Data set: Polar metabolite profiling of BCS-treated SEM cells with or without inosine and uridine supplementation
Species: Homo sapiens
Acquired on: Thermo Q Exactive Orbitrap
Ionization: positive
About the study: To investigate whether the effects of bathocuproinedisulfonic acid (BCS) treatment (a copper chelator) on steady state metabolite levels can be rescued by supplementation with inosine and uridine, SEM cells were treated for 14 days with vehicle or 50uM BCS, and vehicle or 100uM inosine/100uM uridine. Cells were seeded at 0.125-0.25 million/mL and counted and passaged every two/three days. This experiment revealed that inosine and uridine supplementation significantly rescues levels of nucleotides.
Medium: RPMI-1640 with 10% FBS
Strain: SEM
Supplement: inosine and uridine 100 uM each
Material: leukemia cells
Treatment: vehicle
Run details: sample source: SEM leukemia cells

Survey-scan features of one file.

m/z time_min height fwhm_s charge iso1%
111.493 4.13 4.7e4 10 - -
413.960 4.15 3.9e5 59 - -
141.139 4.15 2.7e5 13 - -
414.782 4.15 1.2e5 32 - -
370.331 4.15 1.0e5 8 - -
148.057 4.15 8.4e4 15 - -
771.567 4.15 6.5e4 10 - -
120.065 4.17 8.2e5 7 - -
154.050 4.17 1.2e5 25 - -
202.180 4.17 8.3e4 25 - -
72.050 4.17 8.2e4 6 - -
218.138 4.17 7.5e4 9 - -
228.232 4.17 7.4e4 15 - -
318.227 4.19 1.2e5 28 - -
90.547 4.19 1.1e5 21 - -
128.034 4.19 8.8e4 32 - -
299.161 4.19 4.8e4 7 - -
124.087 4.21 7.5e5 17 - -
414.222 4.21 4.0e5 36 - -
262.092 4.21 9.8e4 23 - -
502.244 4.21 7.3e4 20 - -
398.976 4.21 7.0e4 13 - -
81.394 4.21 5.1e4 22 - -
163.112 4.23 8.1e4 15 - -
413.918 4.25 1.8e5 21 - -
560.046 4.25 1.6e5 36 - -
72.050 4.25 8.6e4 12 - -
121.069 4.25 7.9e4 23 - -
152.034 4.25 7.9e4 18 - -
259.081 4.25 7.4e4 10 - -
413.944 4.26 2.0e5 11 - -
90.218 4.26 1.1e5 35 - -
403.119 4.26 7.9e4 5 - -
111.055 4.26 7.0e4 8 - -
432.278 4.26 7.0e4 9 - -
178.159 4.28 1.5e5 92 - -
314.146 4.28 8.9e4 14 - -
237.164 4.28 7.5e4 7 - -
395.970 4.28 7.2e4 9 - -
157.061 4.28 6.8e4 8 - -
400.304 4.28 5.3e4 6 - -
528.074 4.30 9.7e5 46 - -
255.043 4.30 3.5e5 7 - -
810.037 4.30 1.5e5 18 - -
545.036 4.30 1.3e5 32 - -
414.099 4.30 1.2e5 31 - -
209.092 4.30 1.1e5 28 - -
530.070 4.30 1.0e5 14 - -
101.071 4.30 1.0e5 6 - -
839.630 4.30 1.0e5 22 - -
277.200 4.30 8.6e4 17 - -
752.514 4.30 7.5e4 11 - -
237.169 4.30 6.7e4 9 - -
133.102 4.30 6.6e4 10 - -
138.055 4.30 6.5e4 6 - -
404.308 4.30 5.8e4 16 - -
222.097 4.32 8.3e5 5 - -
83.060 4.32 5.8e5 16 - -
297.134 4.32 1.1e5 18 - -
447.346 4.32 1.0e5 8 - -
184.006 4.32 6.7e4 13 - -
144.102 4.34 1.5e5 26 - -
132.107 4.34 1.4e5 26 - -
199.144 4.34 1.3e5 29 - -
123.055 4.34 8.7e4 25 - -
308.097 4.34 8.3e4 14 - -
468.387 4.34 7.6e4 6 - -
234.097 4.34 7.1e4 10 - -
132.097 4.36 1.5e5 24 - -
142.063 4.36 1.2e5 14 - -
201.160 4.36 5.0e4 12 - -
544.033 4.38 4.8e5 51 - -
144.175 4.38 1.6e5 23 - -
173.128 4.38 1.6e5 20 - -
570.458 4.38 1.1e5 20 - -
85.028 4.38 1.1e5 25 - -
189.087 4.38 1.0e5 26 - -
194.118 4.38 7.2e4 23 - -
191.143 4.38 5.8e4 7 - -
173.096 4.40 8.7e4 8 - -
235.081 4.40 7.4e4 26 - -
422.336 4.40 7.3e4 7 - -
155.081 4.42 2.3e5 25 - -
158.190 4.42 2.1e5 26 - -
174.095 4.42 1.7e5 17 - -
158.118 4.42 6.7e4 15 - -
144.065 4.44 1.8e5 22 - -
132.096 4.44 1.6e5 15 - -
370.331 4.44 1.0e5 6 - -
203.062 4.44 9.6e4 26 - -
116.070 4.44 7.1e4 10 - -
663.453 4.46 6.6e5 6 - -
680.478 4.46 4.6e5 5 1 38
84.508 4.46 1.6e5 13 - -
367.004 4.46 1.6e5 13 - -
648.378 4.46 1.1e5 10 - -
282.279 4.46 1.1e5 32 - -
171.076 4.46 1.1e5 15 - -
251.046 4.46 1.1e5 47 - -
169.061 4.46 7.9e4 17 - -
219.097 4.46 7.9e4 25 - -
377.984 4.46 7.3e4 9 - -
113.071 4.46 6.9e4 17 - -
414.237 4.48 4.6e5 10 - -
138.122 4.48 1.7e5 25 - -
818.929 4.48 1.1e5 20 - -
806.567 4.48 8.9e4 7 - -
230.066 4.48 8.6e4 20 - -
328.110 4.48 6.7e4 9 - -
413.776 4.49 5.1e5 11 - -
193.090 4.49 2.6e5 24 - -
142.050 4.49 2.6e5 22 - -
146.980 4.49 1.9e5 28 - -
414.067 4.49 1.5e5 13 - -
136.039 4.49 8.2e4 39 - -
368.425 4.49 7.7e4 15 - -
247.088 4.49 5.9e4 13 - -
164.143 4.51 1.3e5 58 - -
90.547 4.51 1.2e5 25 - -
415.231 4.51 9.8e4 14 - -
126.055 4.51 9.0e4 31 - -
337.031 4.51 8.7e4 10 - -
403.119 4.51 7.8e4 16 - -
128.107 4.51 7.7e4 29 - -
72.050 4.51 7.2e4 17 - -
813.973 4.53 6.5e5 79 - -
90.108 4.53 3.6e5 71 - -
266.088 4.53 1.6e5 24 - -
810.037 4.53 1.3e5 22 - -
604.354 4.53 1.0e5 11 - -
150.104 4.53 9.6e4 9 - -
353.325 4.53 8.8e4 15 - -
750.540 4.53 7.7e4 8 - -
86.060 4.53 7.3e4 25 - -
101.071 4.53 6.0e4 9 - -
810.055 4.55 1.8e5 47 - -
310.310 4.55 1.1e5 30 - -
148.057 4.55 9.3e4 6 - -
340.348 4.55 9.1e4 20 - -
350.985 4.57 2.1e5 20 - -
157.170 4.57 1.9e5 25 - -
492.984 4.57 1.3e5 28 - -
621.438 4.57 8.2e4 11 - -
216.196 4.57 7.1e4 14 - -
215.175 4.57 5.5e4 9 - -
414.050 4.59 2.8e5 21 - -
419.000 4.59 1.0e5 11 - -
350.327 4.59 9.6e4 26 - -
142.123 4.59 7.5e4 23 - -
223.101 4.59 5.7e4 11 - -
414.230 4.61 5.9e5 64 - -
535.092 4.61 3.3e5 33 - -
814.972 4.61 1.9e5 29 - -
120.090 4.61 1.7e5 32 - -
129.066 4.61 1.2e5 15 - -
123.080 4.61 1.2e5 11 - -
90.330 4.61 6.0e4 5 - -
529.078 4.63 2.5e5 26 - -
90.218 4.63 1.2e5 32 - -
422.336 4.63 1.1e5 8 - -
705.581 4.63 8.8e4 20 - -
280.162 4.63 8.5e4 29 - -
186.149 4.63 7.5e4 10 - -
159.076 4.63 7.5e4 9 - -
150.128 4.65 1.7e5 108 - -
118.090 4.65 1.5e5 9 - -
71.939 4.65 1.3e5 14 - -
123.100 4.65 1.2e5 57 - -
124.039 4.65 1.1e5 54 - -
315.174 4.65 1.0e5 29 - -
397.981 4.65 1.0e5 18 - -
103.751 4.65 8.1e4 52 - -
139.163 4.65 6.5e4 11 - -
277.199 4.65 4.9e4 7 - -
87.100 4.67 4.9e5 46 - -
413.776 4.69 4.9e5 8 - -
395.994 4.69 1.7e5 29 - -
413.023 4.69 1.2e5 30 - -
413.783 4.71 7.0e5 15 - -
418.008 4.71 5.6e5 25 - -
103.500 4.71 3.7e5 85 - -
430.001 4.71 3.5e5 31 - -
118.090 4.71 2.3e5 25 - -
132.108 4.71 1.7e5 8 - -
90.219 4.71 1.2e5 18 - -
158.096 4.71 1.2e5 36 - -
477.950 4.71 1.0e5 32 - -
132.061 4.71 1.0e5 41 - -
166.071 4.71 9.3e4 14 - -
103.999 4.71 5.3e4 11 - -
150.058 4.72 2.2e5 8 - -
118.120 4.72 1.3e5 22 - -
118.051 4.72 1.2e5 18 - -
415.231 4.72 1.2e5 10 - -
354.120 4.72 7.9e4 11 - -
752.514 4.72 6.6e4 13 - -
144.102 4.72 5.8e4 9 - -
417.997 4.74 4.3e5 61 - -
413.789 4.74 4.1e5 6 - -
396.979 4.74 4.1e5 61 - -
118.053 4.74 1.3e5 25 - -
362.973 4.74 1.2e5 21 - -
132.142 4.74 1.1e5 36 - -
254.108 4.74 1.1e5 11 - -
149.071 4.74 9.1e4 18 - -
256.263 4.74 8.3e4 9 - -
147.080 4.74 7.8e4 9 - -
84.620 4.74 6.3e4 8 - -
132.097 4.76 2.0e5 15 - -
118.092 4.78 9.5e4 14 - -
156.029 4.78 6.1e4 8 - -
108.044 4.80 2.3e5 21 - -
275.076 4.80 1.9e5 12 - -
118.081 4.80 1.6e5 24 - -
90.219 4.80 6.5e4 9 - -
74.087 4.80 5.8e4 22 - -
431.093 4.82 3.2e5 13 - -
255.043 4.82 1.8e5 9 - -
119.085 4.82 1.5e5 29 - -
132.107 4.82 1.3e5 15 - -
194.085 4.82 1.2e5 16 - -
398.976 4.82 1.2e5 30 - -
285.071 4.82 8.6e4 7 - -
80.049 4.82 6.7e4 15 - -
231.097 4.84 6.3e5 29 1 11
123.092 4.84 2.3e5 14 - -
118.091 4.84 2.1e5 17 - -
438.060 4.84 1.4e5 8 - -
84.508 4.84 1.4e5 14 - -
329.061 4.84 1.4e5 7 - -
72.050 4.84 7.7e4 10 - -
621.439 4.84 7.6e4 20 - -
138.116 4.86 6.3e5 51 - -
301.048 4.86 5.2e5 14 - -
146.980 4.86 3.2e5 74 - -
287.087 4.86 2.1e5 23 - -
242.066 4.86 1.4e5 12 - -
144.065 4.86 1.4e5 72 - -
189.087 4.86 1.3e5 12 - -
186.112 4.86 9.3e4 7 - -
123.080 4.86 9.3e4 66 - -
277.103 4.86 8.4e4 8 - -
162.076 4.88 6.4e5 15 - -
219.097 4.88 4.8e5 21 - -
560.046 4.88 2.7e5 9 - -
289.072 4.88 2.1e5 15 - -
91.107 4.88 1.8e5 25 - -
216.087 4.88 1.8e5 23 - -
459.069 4.88 1.4e5 16 - -
133.099 4.88 1.3e5 17 - -
147.092 4.88 1.1e5 35 - -
445.945 4.88 1.1e5 12 - -
227.139 4.88 1.1e5 7 - -
72.050 4.88 1.0e5 25 - -
361.124 4.88 9.4e4 18 - -
202.180 4.88 9.4e4 17 - -
296.097 4.88 9.2e4 33 - -
665.464 4.88 8.9e4 88 - -
724.526 4.88 8.2e4 13 - -
183.076 4.88 7.7e4 18 - -
141.123 4.88 7.6e4 29 - -
283.038 4.90 4.8e5 24 - -
206.066 4.90 2.5e5 44 - -
112.050 4.90 2.2e5 14 - -
262.092 4.90 1.8e5 69 - -
158.045 4.90 1.5e5 21 - -
403.118 4.90 1.4e5 55 - -
707.540 4.90 1.2e5 35 - -
289.091 4.90 1.0e5 14 - -
449.969 4.90 9.0e4 10 - -
132.062 4.90 8.9e4 10 - -
424.363 4.90 8.7e4 15 - -
577.413 4.90 8.6e4 23 - -
218.139 4.90 8.4e4 13 - -
404.308 4.90 6.4e4 10 - -
719.576 4.92 1.2e5 58 - -
381.170 4.92 9.4e4 30 - -
188.055 4.92 9.1e4 52 - -
537.192 4.92 8.3e4 32 - -
269.211 4.92 8.0e4 10 - -
155.107 4.92 6.9e4 28 - -
131.081 4.94 2.6e5 27 - -
164.092 4.94 1.9e5 18 - -
815.633 4.94 1.9e5 31 1 60
90.547 4.94 1.4e5 18 - -
203.175 4.94 1.2e5 21 - -
175.148 4.94 1.1e5 40 - -
242.175 4.94 1.0e5 54 - -
128.107 4.94 9.8e4 23 - -
230.066 4.94 9.7e4 60 - -
166.107 4.94 8.9e4 7 - -
448.232 4.94 6.7e4 6 - -
450.933 4.95 3.5e5 20 - -
71.939 4.95 2.2e5 36 - -
420.319 4.95 1.4e5 80 - -
216.196 4.95 1.3e5 6 - -
87.623 4.95 1.1e5 91 - -
718.537 4.95 1.0e5 38 - -
380.337 4.95 8.6e4 9 - -
203.055 4.95 8.6e4 32 - -
184.060 4.95 8.0e4 24 - -
502.244 4.95 7.8e4 18 - -
187.071 4.95 7.1e4 20 - -
87.511 4.95 7.0e4 17 - -
796.582 4.95 6.9e4 7 - -
151.062 4.97 8.4e5 23 - -
364.989 4.97 6.7e5 33 1 20
117.085 4.97 2.2e5 21 - -
114.066 4.97 2.1e5 20 - -
156.067 4.97 2.1e5 14 - -
215.131 4.97 1.4e5 18 - -
164.055 4.97 1.4e5 17 - -
681.482 4.97 1.3e5 55 - -
650.467 4.97 1.2e5 40 - -
790.557 4.97 1.1e5 13 - -
156.021 4.97 1.0e5 12 - -
217.118 4.97 9.2e4 24 - -
322.295 4.97 9.0e4 50 - -
84.620 4.97 8.5e4 61 - -
780.587 4.97 7.9e4 9 - -
778.573 4.97 7.5e4 10 - -
708.487 4.99 1.5e5 125 - -
138.055 4.99 1.4e5 18 - -
752.513 4.99 1.2e5 51 - -
798.633 4.99 1.1e5 74 - -
202.107 4.99 9.8e4 16 - -
346.978 4.99 9.2e4 7 - -
150.064 4.99 9.2e4 16 - -
791.624 4.99 8.8e4 58 - -
228.232 4.99 8.3e4 12 - -
113.071 4.99 7.7e4 6 - -
168.011 5.01 3.1e5 50 - -
237.196 5.01 2.6e5 50 - -
173.056 5.01 2.4e5 36 - -
400.254 5.01 2.2e5 36 - -
163.071 5.01 2.0e5 15 - -
192.138 5.01 1.9e5 36 - -
380.984 5.01 1.5e5 46 - -
422.337 5.01 1.4e5 68 - -
170.096 5.01 1.4e5 83 - -
337.031 5.01 1.1e5 33 - -
132.081 5.01 1.0e5 18 - -
382.999 5.01 1.0e5 25 - -
814.686 5.01 8.4e4 17 - -
169.061 5.01 7.2e4 6 - -
163.112 5.01 6.9e4 14 - -
152.054 5.03 8.4e5 21 - -
140.044 5.03 4.5e5 20 - -
532.384 5.03 2.5e5 81 - -
351.010 5.03 2.5e5 29 - -
146.060 5.03 1.9e5 20 - -
118.065 5.03 1.5e5 38 - -
159.092 5.03 1.5e5 23 - -
208.170 5.03 1.4e5 81 - -
276.088 5.03 1.3e5 22 - -
770.603 5.03 1.3e5 24 - -
87.399 5.03 1.2e5 59 - -
224.076 5.03 1.2e5 35 - -
198.104 5.03 1.2e5 20 - -
795.607 5.03 1.0e5 38 - -
702.538 5.03 7.1e4 7 - -
160.097 5.03 7.0e4 8 - -
837.617 5.05 1.4e5 29 - -
775.638 5.05 1.2e5 52 - -
297.134 5.05 1.2e5 73 - -
294.115 5.05 1.0e5 60 - -
745.592 5.05 9.8e4 13 - -
172.067 5.05 8.9e4 20 - -
748.576 5.05 8.3e4 35 - -
403.360 5.05 7.8e4 12 - -
91.040 5.05 6.8e4 9 - -
380.167 5.07 3.4e5 57 - -
157.071 5.07 2.3e5 22 - -
107.065 5.07 2.0e5 22 - -
270.315 5.07 1.9e5 39 - -
155.075 5.07 1.9e5 20 - -
84.508 5.07 1.9e5 21 - -
138.055 5.07 1.4e5 50 - -
283.078 5.07 1.4e5 70 - -
158.076 5.07 1.2e5 21 - -
748.616 5.07 1.2e5 61 - -
118.091 5.07 1.1e5 10 - -
144.081 5.07 1.0e5 21 - -
147.080 5.07 1.0e5 70 - -
447.346 5.07 8.3e4 50 - -
396.199 5.07 8.1e4 8 - -
319.065 5.07 8.0e4 18 - -
155.045 5.07 7.7e4 9 - -
127.073 5.09 1.8e5 21 - -
151.058 5.09 1.2e5 13 - -
533.388 5.09 9.7e4 20 - -
156.124 5.09 8.8e4 17 - -
368.263 5.09 8.2e4 9 - -
368.315 5.09 8.1e4 17 - -
806.567 5.09 7.3e4 16 - -
370.331 5.09 6.4e4 17 - -
384.295 5.11 1.3e5 75 - -
156.079 5.11 1.2e5 7 - -
157.078 5.11 1.0e5 17 - -
502.244 5.11 1.0e5 18 - -
